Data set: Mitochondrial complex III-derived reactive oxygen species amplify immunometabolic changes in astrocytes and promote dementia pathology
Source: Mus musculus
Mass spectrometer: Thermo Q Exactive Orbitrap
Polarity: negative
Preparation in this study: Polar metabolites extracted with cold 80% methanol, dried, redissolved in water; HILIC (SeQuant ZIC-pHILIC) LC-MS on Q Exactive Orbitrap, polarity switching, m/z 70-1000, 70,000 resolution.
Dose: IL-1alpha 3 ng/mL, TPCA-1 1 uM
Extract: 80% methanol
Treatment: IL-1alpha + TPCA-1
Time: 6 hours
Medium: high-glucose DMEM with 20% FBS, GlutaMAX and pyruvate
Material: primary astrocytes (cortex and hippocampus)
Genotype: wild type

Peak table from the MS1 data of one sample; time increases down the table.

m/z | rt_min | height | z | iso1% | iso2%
223.020 | 10.20 | 1.3e5 | - | - | -
187.108 | 10.20 | 1.3e5 | - | - | -
344.072 | 10.20 | 1.2e5 | - | - | -
190.072 | 10.20 | 1.2e5 | - | - | -
191.056 | 10.20 | 1.1e5 | - | - | -
140.071 | 10.20 | 9.5e4 | - | - | -
350.094 | 10.20 | 8.0e4 | - | - | -
322.090 | 10.20 | 8.0e4 | - | - | -
157.050 | 10.20 | 7.8e4 | - | - | -
367.171 | 10.20 | 6.8e4 | - | - | -
296.073 | 10.20 | 6.8e4 | - | - | -
407.166 | 10.20 | 6.5e4 | - | - | -
499.146 | 10.20 | 6.4e4 | - | - | -
161.036 | 10.20 | 6.1e4 | - | - | -
378.076 | 10.20 | 5.9e4 | - | - | -
414.128 | 10.20 | 5.6e4 | - | - | -
318.055 | 10.20 | 3.5e4 | - | - | -
324.093 | 10.22 | 2.7e5 | - | - | -
170.997 | 10.22 | 2.2e5 | - | - | -
141.019 | 10.22 | 2.2e5 | - | - | -
203.056 | 10.22 | 1.4e5 | - | - | -
152.035 | 10.22 | 1.1e5 | - | - | -
261.058 | 10.22 | 1.0e5 | - | - | -
261.064 | 10.22 | 8.1e4 | - | - | -
104.035 | 10.22 | 7.9e4 | - | - | -
153.017 | 10.22 | 7.2e4 | - | - | -
142.014 | 10.22 | 6.9e4 | - | - | -
329.109 | 10.22 | 6.7e4 | - | - | -
232.064 | 10.22 | 6.1e4 | - | - | -
127.001 | 10.22 | 5.9e4 | - | - | -
218.078 | 10.22 | 3.7e4 | - | - | -
133.014 | 10.24 | 3.0e5 | - | - | -
168.018 | 10.24 | 2.2e5 | - | - | -
249.052 | 10.24 | 1.5e5 | - | - | -
509.152 | 10.24 | 1.3e5 | - | - | -
282.033 | 10.24 | 1.2e5 | - | - | -
109.011 | 10.24 | 1.1e5 | - | - | -
391.064 | 10.24 | 1.1e5 | - | - | -
365.115 | 10.24 | 1.0e5 | - | - | -
184.061 | 10.24 | 9.6e4 | - | - | -
